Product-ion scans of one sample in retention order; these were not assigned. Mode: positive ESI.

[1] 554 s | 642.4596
87.0468[20] 89.0647[16] 115.0790[19]
117.0934[44] 133.0890[17] 175.1351[21]
389.2513[25] 393.2115[21] 411.2553[17]
447.2905[27] 469.2902[18] 498.3098[15]
505.3372[20] 506.3369[16] 563.3701[20]
567.3369[17] 621.4251[23] 639.4120[100]
639.7477[97] 640.0859[33] 640.4199[33]
640.7408[17]

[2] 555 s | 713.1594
99.0843[47] 108.0901[42] 115.0775[60]
117.0918[100] 133.0885[54] 157.1261[63]
175.1368[85] 233.1771[59] 331.2056[34]
389.2556[56] 435.2581[37] 447.2886[75]
505.3416[34] 563.3806[44] 653.4048[33]
653.4495[58] 658.0989[38] 658.7687[51]
659.1004[68] 659.4211[35] 710.1120[34]
710.4373[52]

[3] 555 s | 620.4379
115.0789[25] 117.0936[51] 133.0874[26]
175.1340[30] 177.1164[28] 389.2503[41]
393.9777[24] 407.2223[30] 413.9732[19]
415.9772[27] 447.2957[39] 454.2976[18]
455.9890[22] 465.2748[21] 477.9939[62]
505.3367[35] 523.3075[21] 540.0075[100]
541.0168[19] 558.0146[46] 581.3486[25]
617.4394[18]

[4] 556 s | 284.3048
70.0690[47] 83.0917[41] 84.0837[55]
266.2876[100]

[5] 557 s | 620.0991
87.0484[18] 115.0783[19] 117.0942[44]
133.0902[12] 157.1254[16] 175.1359[20]
233.1778[12] 331.9525[13] 349.1877[18]
371.2376[13] 389.2539[25] 393.9711[16]
447.2907[16] 475.9966[18] 477.9839[27]
479.2762[11] 483.3120[11] 505.3289[15]
540.0067[100] 558.0122[14] 617.4153[12]
618.4033[12]

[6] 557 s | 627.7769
87.0499[31] 99.0838[20] 117.0929[58]
133.0903[29] 137.1098[16] 157.1264[25]
175.1361[27] 233.1772[20] 349.1861[23]
355.0780[21] 389.2497[27] 447.2764[26]
476.3009[16] 505.3341[16] 563.3530[16]
605.3984[25] 624.4061[21] 624.7380[100]
625.0746[91] 625.4141[46] 625.7384[38]
626.0673[16]

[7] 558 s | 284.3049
83.0894[60] 84.0858[40] 97.1027[42]
98.0993[56] 210.8881[46] 266.2891[100]

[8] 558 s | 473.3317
173.0408[3] 249.0704[20] 250.0715[2]
305.1320[48] 306.1352[8] 361.1483[5]
361.1940[100] 362.1992[25] 417.2566[18]
418.2586[5] 471.3334[3] 473.3289[5]

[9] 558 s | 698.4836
87.0463[13] 99.0838[19] 117.0945[28]
133.0907[15] 157.1242[10] 175.1354[14]
177.1151[16] 233.1768[13] 439.2778[10]
447.2845[15] 505.3280[10] 563.3727[10]
621.4108[12] 644.4191[16] 695.4612[25]
695.7188[27] 695.9658[100] 696.1145[12]
696.2182[91] 696.4688[86] 696.7187[80]
696.9784[17]

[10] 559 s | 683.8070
87.0483[28] 89.0635[44] 99.0831[35]
115.0791[31] 117.0946[100] 133.0891[63]
175.1347[38] 233.1735[53] 363.1960[28]
447.2986[25] 461.2916[23] 479.2887[28]
491.3205[29] 505.3261[51] 533.3489[32]
567.3415[31] 629.1000[50] 629.7524[30]
680.4437[34] 680.7622[35] 681.1124[34]
681.4287[32]

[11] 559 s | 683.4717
87.0477[64] 89.0634[38] 99.0829[52]
108.0881[48] 115.0791[56] 117.0945[82]
133.0887[96] 157.1247[29] 175.1349[60]
177.1157[41] 447.2889[28] 628.7571[39]
629.0924[29] 629.4104[39] 655.3771[32]
679.9528[48] 680.4635[30] 680.7674[43]
681.1014[60] 681.4445[100] 681.7286[33]
681.9531[36]

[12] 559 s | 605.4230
99.0838[32] 103.0433[37] 108.0889[35]
115.0790[29] 117.0927[99] 133.0890[69]
157.1213[37] 175.1367[75] 284.8230[31]
331.2146[32] 361.1982[37] 371.2501[28]
389.2544[54] 417.2543[29] 447.2889[70]
563.3796[52] 603.4050[100]

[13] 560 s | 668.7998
87.0496[49] 89.0628[36] 108.0887[38]
115.0771[40] 117.0945[100] 133.0892[63]
157.1256[41] 175.1353[78] 177.1160[35]
233.1755[49] 389.2560[39] 391.2280[43]
405.2480[35] 447.2908[55] 465.2643[48]
505.3344[52] 595.3721[35] 621.4103[37]
665.9581[41] 666.0822[76] 666.4207[83]
666.7459[46]

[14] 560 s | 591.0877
99.0845[76] 108.0907[76] 115.0791[63]
157.1261[88] 175.1365[66] 233.1779[57]
310.3186[43] 319.1786[75] 377.2186[79]
435.2532[72] 445.2824[54] 493.3012[85]
508.3136[52] 545.3712[48] 587.8820[74]
588.1307[100] 588.3823[90] 588.5485[44]
588.6318[51] 589.4066[57]

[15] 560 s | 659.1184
87.0480[58] 99.0868[37] 117.0949[100]
133.0892[61] 175.1363[70] 233.1759[41]
367.2065[39] 380.2470[28] 388.2438[51]
403.2523[29] 425.2619[32] 432.2744[38]
447.2868[30] 454.2781[50] 461.2902[28]
505.3337[34] 563.3748[37] 605.3997[37]
634.7614[31] 655.4359[59] 655.9507[45]
657.4229[71]

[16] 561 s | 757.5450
99.0841[37] 115.0792[27] 117.0945[100]
137.1110[22] 157.1250[47] 175.1357[49]
177.1153[20] 186.1269[26] 233.1750[32]
313.1995[20] 389.2500[40] 409.2690[20]
438.2904[33] 447.2916[30] 505.3319[33]
563.3740[21] 621.4185[22] 679.4587[34]
698.1289[36] 698.4622[59] 754.5079[29]
754.7574[28]

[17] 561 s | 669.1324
87.0477[40] 89.0645[27] 108.0899[33]
115.0780[41] 117.0951[100] 133.0888[38]
157.1234[40] 175.1347[61] 233.1775[33]
284.8148[27] 389.2517[34] 447.2823[24]
463.2849[31] 505.3177[34] 563.3793[28]
579.3688[23] 621.4089[33] 665.9407[26]
666.0970[47] 666.4268[42] 666.7621[48]
667.3774[26]

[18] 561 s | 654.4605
87.0472[33] 89.0631[58] 99.0825[36]
115.0794[75] 117.0956[100] 133.0878[53]
175.1344[82] 177.1109[61] 233.1809[59]
363.2057[34] 391.2288[38] 425.2456[56]
447.2941[50] 505.3332[34] 621.4219[50]
634.7564[45] 635.0906[37] 635.4114[36]
651.4159[84] 651.7474[79] 652.0836[63]
652.4261[44]

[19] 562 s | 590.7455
87.0478[62] 99.0838[61] 108.0899[57]
117.0942[100] 175.1338[31] 233.1760[35]
239.1460[31] 310.3169[31] 331.2065[34]
371.2366[36] 377.2226[30] 389.2528[53]
447.2961[51] 505.3371[53] 563.3743[38]
587.5516[31] 587.8727[53] 588.1252[87]
588.3795[94] 588.8823[34]

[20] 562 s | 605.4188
81.0357[32] 103.0430[35] 117.0961[46]
133.0865[54] 175.1337[50] 331.2108[44]
389.2458[51] 446.2682[32] 447.2873[60]
505.3377[55] 602.4637[52] 603.4086[100]

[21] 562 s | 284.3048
70.0704[66] 81.0750[17] 83.0885[35]
84.0842[88] 98.1010[19] 210.8852[23]
266.2876[100]

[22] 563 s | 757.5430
87.0472[26] 99.0843[36] 115.0774[25]
117.0947[100] 157.1249[35] 175.1358[82]
186.1286[29] 233.1786[36] 389.2510[45]
409.2715[36] 447.2938[61] 467.3075[26]
496.8268[24] 505.3353[58] 563.3738[36]
621.4205[48] 679.4607[43] 698.4611[46]
754.5081[25] 754.7582[36] 755.0053[29]
755.2502[28]

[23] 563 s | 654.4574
87.0478[44] 108.0898[51] 115.0796[47]
117.0937[100] 133.0893[57] 137.1103[38]
157.1252[72] 175.1350[54] 177.1154[36]
186.1287[37] 233.1774[46] 393.2181[43]
421.2396[36] 447.2878[67] 451.2470[43]
503.3250[37] 505.3335[46] 567.3369[36]
621.4142[46] 637.4279[36] 651.4175[49]
651.7524[39]

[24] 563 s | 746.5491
87.0481[13] 108.0909[10] 115.0788[13]
117.0938[38] 133.0903[9] 157.1077[11]
157.1243[12] 175.1358[27] 186.1259[12]
233.1767[14] 313.2003[13] 331.2119[11]
389.2514[33] 447.2938[30] 505.3371[26]
563.3739[26] 564.3807[11] 621.4194[21]
679.4604[19] 693.1201[10] 737.5043[13]
744.8458[100]

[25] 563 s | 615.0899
87.0487[45] 99.0838[41] 103.0433[26]
108.0899[22] 115.0799[29] 117.0944[100]
157.1065[24] 175.1359[43] 233.1768[29]
313.2013[30] 355.0675[32] 448.3041[25]
503.3248[29] 505.3386[32] 506.3419[30]
590.7194[22] 595.7399[28] 611.9116[28]
612.3862[24]

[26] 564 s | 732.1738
87.0486[74] 99.0841[56] 108.0899[76]
115.0787[74] 117.0945[100] 133.0897[61]
144.0783[27] 157.1235[48] 166.1315[26]
175.1363[77] 177.1154[35] 233.1775[55]
389.2492[27] 505.3311[33] 563.3755[32]
678.1135[41] 678.4448[46] 728.4965[47]
728.9965[77] 729.2339[36] 729.4918[84]
729.7979[31]

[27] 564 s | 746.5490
87.0487[12] 99.0862[22] 108.0883[11]
115.0789[23] 117.0934[34] 157.1059[15]
157.1263[20] 175.1351[44] 186.1287[15]
233.1768[13] 313.1976[11] 389.2524[34]
447.2943[38] 505.3338[40] 563.3777[33]
621.4174[24] 679.4603[22] 737.5012[21]
743.5012[19] 744.0029[16] 744.4936[11]
744.8432[100]

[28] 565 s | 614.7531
99.0833[55] 108.0878[39] 115.0794[62]
117.0933[100] 133.0897[44] 175.1360[73]
371.2424[33] 389.2491[42] 417.2531[32]
446.2711[32] 496.3269[37] 504.3218[25]
611.4171[32] 611.9216[52]

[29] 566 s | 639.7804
87.0476[15] 99.0832[15] 108.0886[10]
115.0788[17] 117.0942[38] 133.0895[13]
137.1116[9] 157.1254[21] 175.1358[20]
284.8134[9] 349.1835[10] 389.2543[12]
435.2534[11] 447.2928[21] 505.3374[9]
519.3359[12] 621.4204[10] 637.1919[22]
637.4291[79] 637.6815[100] 637.9315[67]
638.1832[30]

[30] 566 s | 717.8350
87.0452[28] 89.0643[38] 99.0836[40]
108.0884[28] 115.0765[30] 117.0939[100]
133.0896[50] 151.0873[26] 157.1242[27]
175.1343[41] 177.1158[39] 233.1778[32]
389.2520[37] 405.2527[28] 653.4207[29]
663.4373[57] 663.7675[43] 664.1031[48]
714.7863[28] 715.1247[56] 715.4549[70]
715.7994[34]

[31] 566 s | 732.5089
87.0469[46] 99.0837[56] 108.0881[62]
115.0785[44] 117.0936[100] 132.1042[23]
133.0902[63] 137.1090[35] 157.1237[64]
175.1368[51] 177.1190[26] 233.1765[36]
447.2916[54] 505.3366[41] 621.4095[38]
678.1187[54] 678.7754[50] 679.4615[29]
717.4685[26] 728.9985[68] 729.2427[27]
729.4937[77]

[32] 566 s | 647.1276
99.0852[25] 108.0896[43] 115.0806[25]
117.0937[86] 133.0898[27] 175.1394[59]
349.1820[29] 380.2434[25] 389.2521[35]
407.2182[23] 447.2907[83] 476.2928[29]
505.3352[63] 563.3686[27] 621.4205[29]
625.0877[25] 639.3943[30] 644.0872[100]
644.4209[75] 644.7562[72] 645.0917[26]
645.4912[44]

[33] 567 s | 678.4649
87.0488[49] 89.0633[33] 99.0830[34]
108.0908[31] 115.0781[44] 117.0948[100]
133.0890[39] 157.1258[42] 175.1359[82]
359.2202[30] 388.2467[29] 389.2492[49]
447.2913[35] 505.3394[47] 624.7510[76]
625.0834[63] 625.7499[40] 635.6671[34]
654.1010[76] 654.4316[50] 654.7731[46]
675.4259[32]

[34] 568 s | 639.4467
87.0475[12] 99.0826[14] 115.0789[18]
117.0942[33] 133.0886[12] 137.1093[10]
157.1282[12] 175.1359[16] 313.2029[12]
389.2531[23] 447.2940[22] 467.3035[11]
483.2990[17] 505.3363[18] 563.3780[14]
621.4120[16] 635.9160[13] 636.1652[13]
637.1825[15] 637.4310[78] 637.6813[100]
637.9346[89]

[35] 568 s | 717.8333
87.0490[29] 89.0635[35] 99.0853[29]
108.0886[37] 115.0770[31] 117.0938[100]
133.0883[61] 157.1245[56] 175.1372[70]
233.1759[31] 284.8148[45] 389.2531[49]
440.2633[43] 447.2869[48] 463.2680[27]
663.4305[59] 663.7681[66] 664.1014[42]
703.1422[35] 714.7936[37] 715.1437[29]
715.4688[33]

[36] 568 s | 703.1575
87.0468[47] 99.0834[53] 117.0939[100]
133.0896[74] 157.1245[40] 175.1351[64]
177.1127[56] 389.2499[47] 391.2312[46]
393.2100[38] 419.2632[39] 493.3015[39]
496.3333[39] 648.4465[72] 648.7757[44]
649.4258[48] 683.4263[36] 699.9741[41]
700.1040[61] 700.4529[85] 700.7874[60]
701.0994[40]

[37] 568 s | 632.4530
81.0359[36] 89.0638[41] 108.0902[29]
117.0934[99] 133.0891[44] 157.1261[40]
175.1346[48] 255.1595[37] 313.1999[56]
371.2400[29] 389.2514[51] 409.2676[30]
425.2626[39] 447.2894[80] 505.3328[31]
563.3796[40] 621.4182[44] 629.4111[100]
629.7420[86] 630.0804[74] 630.4119[76]
630.7425[38]

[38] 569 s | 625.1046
87.0482[2] 99.0849[2] 115.0769[2]
117.0928[3] 133.0896[3] 175.1355[4]
313.2002[2] 389.2551[3] 393.9701[2]
413.9786[2] 447.2924[3] 455.9891[3]
475.9994[2] 477.9881[4] 505.3342[3]
537.3231[2] 540.0059[10] 558.0139[3]
563.3776[2] 621.4179[2] 622.0291[100]
623.0311[16]

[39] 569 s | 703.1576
99.0842[78] 115.0788[100] 117.0950[81]
133.0890[76] 157.1264[43] 166.0915[54]
175.1376[71] 375.2345[48] 389.2543[42]
393.2133[50] 419.2615[47] 447.2886[41]
481.2621[47] 611.3579[40] 648.1094[47]
648.7689[76] 649.0895[90] 649.7650[53]
685.4570[53] 700.4448[92] 700.7564[42]
701.4608[41]

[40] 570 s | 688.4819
87.0480[11] 99.0838[10] 115.0790[16]
117.0945[25] 133.0889[16] 157.1256[16]
175.1366[27] 177.1180[10] 233.1738[11]
352.2148[11] 421.2418[10] 505.3278[12]
681.4514[10] 684.9623[81] 685.2126[100]
685.4610[71] 685.7180[44] 685.9710[34]
686.1082[15] 686.2144[14] 686.4211[14]
686.4752[10]

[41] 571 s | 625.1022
115.0770[2] 117.0940[7] 157.1213[2]
175.1363[3] 233.1796[2] 313.1956[2]
331.2092[2] 389.2528[3] 393.9709[2]
413.9858[2] 447.2949[2] 455.9864[2]
475.9951[2] 477.9929[5] 505.3387[3]
540.0067[12] 541.0073[2] 558.0181[3]
563.3776[2] 621.4124[2] 622.0298[100]
623.0339[19]

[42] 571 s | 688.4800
89.0626[9] 108.0880[10] 115.0788[21]
117.0950[32] 133.0894[19] 157.1239[11]
175.1366[24] 177.1167[10] 233.1758[8]
313.2033[8] 363.1992[10] 419.2691[9]
447.2689[9] 476.2917[10] 684.9656[78]
685.2153[93] 685.4626[100] 685.7220[36]
685.7803[15] 685.9641[29] 686.1028[10]
686.4279[11]

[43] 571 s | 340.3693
71.0543[7] 88.0798[100] 270.3249[8]

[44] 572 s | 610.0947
87.0470[43] 115.0783[35] 117.0947[100]
133.0887[41] 166.1316[53] 175.1358[78]
184.8901[34] 233.1777[44] 234.1823[36]
313.2018[56] 381.7431[39] 389.2547[46]
391.2311[39] 409.2674[32] 424.2621[35]
431.2803[41] 447.2489[37] 447.2883[60]
449.2746[34] 487.3358[36] 491.2871[34]
505.3313[42]

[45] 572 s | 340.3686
88.0800[100]

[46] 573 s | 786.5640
87.0476[37] 99.0843[37] 117.0925[71]
157.1082[52] 157.1235[48] 175.1351[69]
186.1280[45] 233.1777[38] 331.2094[34]
389.2502[46] 447.2937[86] 505.3315[82]
563.3774[94] 621.4205[34] 679.4608[42]
727.1495[35] 727.4786[42] 737.5029[52]
764.1942[50] 764.8651[45] 766.1782[33]
766.5063[100]

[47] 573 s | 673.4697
87.0470[27] 89.0637[50] 99.0836[33]
108.0886[32] 115.0803[74] 117.0942[100]
133.0884[68] 157.1256[30] 175.1372[68]
391.2258[37] 446.2903[26] 447.2905[47]
535.3452[30] 625.3749[34] 637.4130[29]
670.4397[40] 670.7036[42] 670.7637[39]
670.9631[60] 671.0941[62] 671.4426[34]
671.9301[53]

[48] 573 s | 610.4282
81.0342[37] 87.0477[65] 99.0834[54]
103.0391[31] 115.0786[41] 117.0950[54]
157.1236[36] 175.1352[71] 186.1293[33]
233.1761[48] 313.1966[30] 331.2144[30]
355.0660[29] 389.2552[100] 391.2318[37]
447.2924[74] 453.2748[42] 468.3146[28]
493.3055[28] 505.3325[76] 563.3683[45]

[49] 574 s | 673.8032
87.0491[64] 89.0632[31] 99.0834[59]
108.0894[50] 115.0790[45] 117.0952[78]
133.0889[39] 157.1245[41] 175.1354[46]
347.2004[26] 389.2506[37] 393.2077[34]
447.2847[36] 487.3253[29] 505.3286[53]
653.4153[29] 670.7067[26] 670.7751[45]
671.4280[35] 671.7688[32] 671.9330[74]
672.1851[100]

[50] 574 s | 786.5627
115.0788[54] 117.0919[71] 157.1070[51]
175.1344[100] 389.2512[98] 447.2945[75]
505.3323[81] 563.3769[58] 621.4180[83]
679.4636[62] 727.1328[35] 737.4998[51]
743.4979[49] 743.7558[38] 764.2089[46]
764.5348[62] 764.8636[56] 766.1732[58]
766.5117[69] 766.8464[52] 782.8516[34]
784.8208[37]

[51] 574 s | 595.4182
87.0439[32] 89.0645[40] 99.0824[35]
115.0781[47] 117.0930[76] 142.9433[32]
175.1339[100] 284.8190[49] 309.3298[34]
313.1993[48] 389.2537[60] 391.2290[59]
405.2442[47] 447.2949[55] 449.2685[32]
475.8076[32] 503.3305[38] 505.3402[53]
563.3754[33] 564.3848[32] 591.8885[42]
592.3748[58]

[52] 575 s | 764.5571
87.0485[23] 99.0848[22] 108.0897[38]
115.0782[39] 117.0946[100] 157.1250[39]
166.1308[40] 175.1364[74] 186.1273[34]
233.1773[44] 438.2856[26] 447.2937[23]
467.3089[27] 496.3308[20] 505.3295[19]
583.4011[19] 679.4509[23] 737.5027[30]
760.8283[32] 761.1579[47] 761.4985[67]
761.8365[33]

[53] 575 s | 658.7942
87.0491[100] 99.0827[74] 108.0902[48]
115.0787[67] 117.0958[90] 133.0883[82]
157.1266[62] 175.1346[93] 233.1770[51]
349.1802[36] 389.2549[51] 447.2958[69]
505.3380[38] 563.3761[45] 621.4189[34]
639.3895[43] 654.1052[40] 656.0790[53]
656.4340[40] 656.7494[37]

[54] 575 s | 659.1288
87.0478[55] 99.0831[46] 108.0895[57]
115.0788[53] 117.0944[100] 133.0891[75]
157.1254[46] 175.1357[71] 233.1752[36]
349.1853[60] 371.2410[28] 389.2531[66]
439.2831[43] 447.2938[67] 465.2720[33]
505.3347[42] 523.3012[48] 581.3517[45]
621.4191[50] 639.4221[34] 656.0975[32]
656.4280[34]

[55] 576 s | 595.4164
117.0928[23] 142.9411[100] 175.1352[26]
184.8895[21] 233.1756[19] 310.3096[37]
329.1907[17] 371.2444[29] 373.2327[18]
389.2554[37] 402.2370[21] 429.2901[18]
431.2674[19] 431.7707[21] 433.2449[27]
438.2870[24] 447.2960[50] 489.3026[18]
504.3181[17] 592.1299[28] 592.3886[39]

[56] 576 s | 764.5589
87.0473[22] 99.0849[27] 108.0907[47]
115.0779[32] 117.0943[65] 137.1100[17]
157.1243[39] 166.1329[25] 175.1352[38]
186.1274[22] 233.1754[31] 409.2679[19]
447.2942[18] 467.3134[23] 496.3327[16]
621.4252[18] 737.5041[18] 760.8275[47]
761.1641[100] 761.4973[68] 761.8321[56]
762.1703[22]

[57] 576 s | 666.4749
115.0792[20] 117.0942[88] 133.0903[24]
175.1359[52] 233.1818[25] 349.1880[27]
389.2428[29] 447.2915[54] 465.2734[27]
476.3054[36] 505.3344[45] 563.3768[34]
621.4184[24] 644.4277[45] 662.9620[38]
663.1074[21] 663.1998[30] 663.4387[100]
663.7659[67] 664.1072[63] 664.4325[57]
664.7678[21]

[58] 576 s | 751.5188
87.0464[45] 99.0849[44] 108.0898[85]
115.0779[25] 117.0929[100] 137.1109[43]
157.1253[85] 166.1303[36] 175.1360[97]
186.1276[39] 233.1772[68] 389.2490[44]
409.2690[35] 429.2802[26] 447.2904[58]
467.3148[23] 505.3347[46] 525.3539[23]
563.3755[28] 621.4169[32] 697.4597[46]
737.5008[37]

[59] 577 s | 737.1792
87.0475[37] 89.0625[31] 99.0843[30]
115.0770[39] 117.0947[100] 133.0891[61]
157.1259[71] 175.1357[62] 233.1763[32]
363.2012[30] 380.2465[31] 393.2126[31]
438.2930[30] 447.2834[37] 490.3129[35]
682.7847[50] 683.1163[45] 683.4445[43]
717.4741[30] 734.1396[33] 734.7960[40]
735.4952[99]

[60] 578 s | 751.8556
87.0481[45] 99.0834[34] 108.0889[76]
115.0797[47] 117.0950[100] 137.1100[50]
157.1244[83] 166.1298[30] 175.1360[94]
177.1149[29] 186.1277[31] 215.1470[29]
233.1762[67] 291.2178[29] 389.2531[41]
409.2692[34] 447.2950[62] 505.3360[52]
563.3760[66] 621.4192[32] 679.4582[28]
737.5020[51]

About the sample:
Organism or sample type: Mus musculus
MS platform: impact
Sample: method: LC-MS C18 positive ESI, maXis Impact; infection phase: pre; treatment: Trypanosoma cruzi infection (CL+Luc); material: feces; extract: 50% methanol; latitude and longitude as deposited: 32.84 N, 117.26 W; health: Chagas disease (infected); time: day 0 post-infection
Keywords: Chagas, fecal, Trypanosoma cruzi
